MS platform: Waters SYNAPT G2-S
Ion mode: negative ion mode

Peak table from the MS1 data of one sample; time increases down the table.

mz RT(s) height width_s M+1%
271.061 425 3.2e3 4 -
452.922 425 1.2e3 47 -
287.611 425 8.5e2 22 -
700.231 425 5.8e2 8 -
767.539 425 3.5e2 14 -
394.886 426 3.4e3 6 -
335.101 426 2.3e3 6 -
396.884 426 2.1e3 6 -
313.119 426 1.9e3 6 -
577.204 426 1.9e3 6 -
269.129 426 1.7e3 4 -
529.283 426 1.6e3 5 43
645.192 426 1.2e3 7 -
629.295 426 7.6e2 11 49
446.905 426 5.5e2 27 -
330.879 426 4.4e2 13 -
459.164 426 3.7e2 7 -
492.239 426 3.4e2 13 -
528.300 427 3.0e3 4 -
249.963 427 4.1e2 21 -
130.967 428 2.1e3 58 -
637.318 428 1.4e3 5 -
783.314 428 1.1e3 4 -
556.328 428 9.8e2 6 -
469.226 428 9.5e2 5 -
309.100 428 5.0e2 12 -
181.974 430 2.1e3 8 -
677.352 430 1.9e3 6 37
150.002 430 1.6e3 8 -
555.294 430 1.1e3 5 -
583.254 430 8.9e2 8 -
745.337 430 8.6e2 5 -
224.938 430 5.3e2 39 -
464.301 431 3.3e3 5 -
501.320 431 1.4e3 6 -
300.127 431 9.4e2 4 32
165.056 431 4.5e2 16 -
249.111 431 4.2e2 7 -
503.335 431 3.9e2 8 -
333.135 431 3.8e2 15 -
661.321 432 1.6e3 4 -
351.218 432 1.1e3 7 -
573.190 432 6.9e2 5 -
641.176 432 6.7e2 4 -
533.250 432 6.3e2 7 -
729.303 432 5.1e2 4 -
870.477 432 3.7e2 10 -
240.912 432 3.5e2 38 -
316.947 433 2.7e3 55 -
519.330 433 1.7e3 4 -
505.203 433 1.5e3 7 20
587.319 433 1.3e3 4 -
532.302 433 1.1e3 7 -
489.321 433 3.8e2 21 -
199.134 433 3.7e2 6 -
384.935 434 1.5e3 56 -
520.909 434 8.6e2 34 -
371.240 434 7.9e2 9 24
267.120 434 6.2e2 9 -
633.325 434 4.8e2 7 -
804.475 434 3.8e2 33 -
529.282 435 1.5e3 6 -
225.113 435 8.3e2 25 -
227.129 435 7.5e2 5 -
567.314 435 7.5e2 5 40
527.268 435 5.4e2 7 -
255.124 435 4.1e2 5 -
298.942 435 4.0e2 33 -
731.323 435 4.0e2 8 -
661.357 436 1.6e3 4 -
585.269 436 1.0e3 4 -
295.117 436 7.6e2 15 -
329.066 436 6.5e2 4 -
588.896 436 6.5e2 35 -
439.228 436 4.5e2 9 -
183.140 436 4.2e2 5 -
538.316 436 3.8e2 9 -
594.277 436 3.5e2 7 -
462.286 437 4.8e2 4 -
450.882 437 4.2e2 39 -
582.880 437 3.5e2 20 -
702.249 438 2.9e3 6 37
770.237 438 1.7e3 5 30
663.337 438 1.2e3 10 -
459.168 438 1.1e3 5 -
556.247 438 8.4e2 7 -
545.314 438 6.5e2 8 -
299.055 438 5.1e2 4 -
297.134 438 4.7e2 30 -
593.262 438 4.2e2 12 -
163.040 438 3.4e2 10 -
351.217 439 1.9e3 6 -
327.217 439 1.1e3 5 -
197.118 439 1.1e3 7 -
291.163 439 1.1e3 6 -
838.224 439 9.1e2 11 -
667.405 439 8.8e2 5 -
545.277 439 7.8e2 10 -
610.298 439 4.1e2 10 -
97.030 439 3.5e2 31 -
